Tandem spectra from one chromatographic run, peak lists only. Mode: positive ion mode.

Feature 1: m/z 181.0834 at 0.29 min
159.0133,1000
123.0417,854
181.0844,288
110.0580,109
140.0685,105
116.9657,88
158.0170,83
116.9730,71
176.9799,64
130.9818,64

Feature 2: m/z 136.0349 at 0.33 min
122.0192,1000
113.0189,467
136.0349,365
99.0033,136
97.0077,116
91.0542,82

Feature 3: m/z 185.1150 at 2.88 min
185.1149,1000
84.9598,924
162.0077,326
102.9704,218
143.9970,184
120.9809,102
89.9044,38

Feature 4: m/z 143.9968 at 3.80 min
122.0193,1000
84.9598,385
121.9662,200
79.0180,185
88.0232,181
102.9703,134
120.0237,121
97.0076,104
120.9809,81
56.9654,32

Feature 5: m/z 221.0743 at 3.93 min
221.0744,1000
90.9767,188
84.9599,110
156.9699,107
177.0485,40
178.1228,25

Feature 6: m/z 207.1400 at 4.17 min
84.9598,1000
143.9969,549
102.9702,315
120.9808,120
207.1369,106
149.0598,105
125.9862,103
115.9641,90
165.1142,71
162.0070,67

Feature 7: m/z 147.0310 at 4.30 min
124.0150,1000
123.9644,752
142.0256,191
64.9276,156
122.0193,152
147.0310,62
97.0075,58
123.0225,31
105.9537,28
119.0858,21

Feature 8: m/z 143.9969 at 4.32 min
122.0192,1000
84.9598,484
88.0232,390
79.0180,351
121.9661,298
102.9703,149
120.0236,120
120.9808,90
97.0076,83
56.9653,66

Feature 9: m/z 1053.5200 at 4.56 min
518.2020,1000
519.2033,119
536.2109,111
517.2034,86
554.2250,49
516.1913,44

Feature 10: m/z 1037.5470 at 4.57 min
502.2298,1000
538.2514,207
503.2333,120
520.2413,117
392.1199,48
406.1375,45
500.2158,31
161.1323,22
539.2560,21

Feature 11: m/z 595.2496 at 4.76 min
518.2020,1000
536.2135,224
554.2233,196
519.2044,93
551.7855,47
199.8089,42
543.6040,42

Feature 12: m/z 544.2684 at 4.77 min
544.2677,1000
464.2829,194
126.0220,36
339.2684,35
321.2553,10
482.2970,10
275.9298,9
208.0635,8
203.1822,8
119.9229,7

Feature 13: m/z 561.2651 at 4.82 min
538.2520,1000
520.2385,600
502.2289,163
539.2514,103
271.7160,74
207.9186,70
82.9526,62

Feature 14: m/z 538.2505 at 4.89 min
538.2509,1000
502.2299,217
520.2411,160
503.2339,32
521.2429,23

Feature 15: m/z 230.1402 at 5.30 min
230.1400,1000
84.9598,188
192.9113,184
210.9213,132
148.0873,125
224.9395,48
102.9700,39
181.1154,36
80.9464,36
145.9363,35

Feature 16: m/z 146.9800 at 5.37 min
123.9644,1000
124.0150,622
64.9276,145
105.9537,107
142.0256,92
122.0192,89
97.0075,49
146.9803,42
124.9678,21

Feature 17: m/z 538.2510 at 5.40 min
538.2511,1000
502.2262,212
520.2402,87
320.0719,37
138.1098,36
197.9337,35
65.9889,34

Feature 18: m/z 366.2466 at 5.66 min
135.0804,1000
88.0759,497
366.2462,186
150.0756,47
123.0817,47

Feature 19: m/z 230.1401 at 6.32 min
230.1402,1000
148.0872,108
84.9598,101
192.9109,92
124.0873,53
210.9221,35
224.9394,32
206.9279,28
102.9704,21

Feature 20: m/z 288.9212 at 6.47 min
90.9766,1000
220.9350,341
242.9071,106
172.8663,75

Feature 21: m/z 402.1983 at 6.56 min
402.1987,1000
283.2630,428
57.0703,236
199.0722,74

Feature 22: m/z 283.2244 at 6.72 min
283.2251,1000
272.9264,90
120.0357,72
139.0937,71
218.8542,70
57.0700,55

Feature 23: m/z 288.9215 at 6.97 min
90.9767,1000
220.9353,254
166.0970,107
242.9069,79

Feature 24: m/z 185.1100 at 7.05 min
84.9599,1000
102.9703,299
162.0073,285
120.9650,216
120.9809,185
132.9670,49
152.9549,46

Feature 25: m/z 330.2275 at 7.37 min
171.0140,1000
239.1130,366
155.0187,192
307.2116,153
153.0036,114
223.1184,86
172.0142,48
221.1025,41
240.1159,36
165.1145,24

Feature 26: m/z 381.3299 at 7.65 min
381.3297,1000
145.0428,206
129.0479,181
259.2889,42
208.2297,42
123.0491,37

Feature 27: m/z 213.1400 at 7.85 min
149.9404,1000
131.9297,231
213.1427,191
148.9686,161
148.9432,152
167.9511,90
90.9035,68
88.0757,66
145.0428,60
172.9572,59

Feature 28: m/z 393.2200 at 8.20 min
329.1772,1000
347.1886,677
126.0222,413
327.1631,270
311.1674,132
309.1513,111
80.9480,109
330.1794,102
307.1341,73

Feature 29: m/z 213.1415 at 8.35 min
149.9405,1000
213.1421,389
131.9297,270
148.9438,119
167.9515,111
88.0760,84
129.0478,84
90.9033,80
172.9565,69
148.9691,68

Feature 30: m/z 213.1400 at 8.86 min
149.9404,1000
213.1417,513
131.9299,247
145.0430,155
167.9509,124
129.0477,91
195.1311,88
88.0757,87
90.9034,73
172.9565,71

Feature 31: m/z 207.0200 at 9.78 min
115.9641,1000
133.9746,494
184.0014,167
165.9914,62
116.9720,51
156.9906,23

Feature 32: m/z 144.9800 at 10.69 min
121.9662,1000
62.9295,170
103.9556,104
120.9650,50
144.9822,40

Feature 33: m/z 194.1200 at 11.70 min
194.1172,1000
135.0440,349
58.0656,97
89.0599,64
101.0029,47

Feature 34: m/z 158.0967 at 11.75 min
135.9818,1000
158.0966,717
121.9662,495
90.9767,375
62.9294,177
139.0687,103
102.0913,60
117.9594,26
58.0655,24
103.9555,24

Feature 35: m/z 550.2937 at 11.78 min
90.9767,1000
158.9638,470
226.9514,333
132.8521,67
64.9777,64
257.8117,62
215.0183,60
79.0422,56
64.9269,47

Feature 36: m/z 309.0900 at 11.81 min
268.0616,1000
227.0353,139
309.0881,122
228.0192,111
229.0146,110
269.0663,49
121.9663,45
210.0085,39
138.9926,33
245.0454,31

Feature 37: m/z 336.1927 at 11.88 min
336.1930,1000
213.1136,250
218.8678,146
124.0869,83
254.1394,46
276.8731,30
290.8776,28
295.1642,27
148.0861,26
230.1405,25

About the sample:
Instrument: Q Exactive
Preparation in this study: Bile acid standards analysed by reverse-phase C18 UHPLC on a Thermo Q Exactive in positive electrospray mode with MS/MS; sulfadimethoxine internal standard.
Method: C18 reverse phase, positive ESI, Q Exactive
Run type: standard
Title: ONR Primary Bile acids
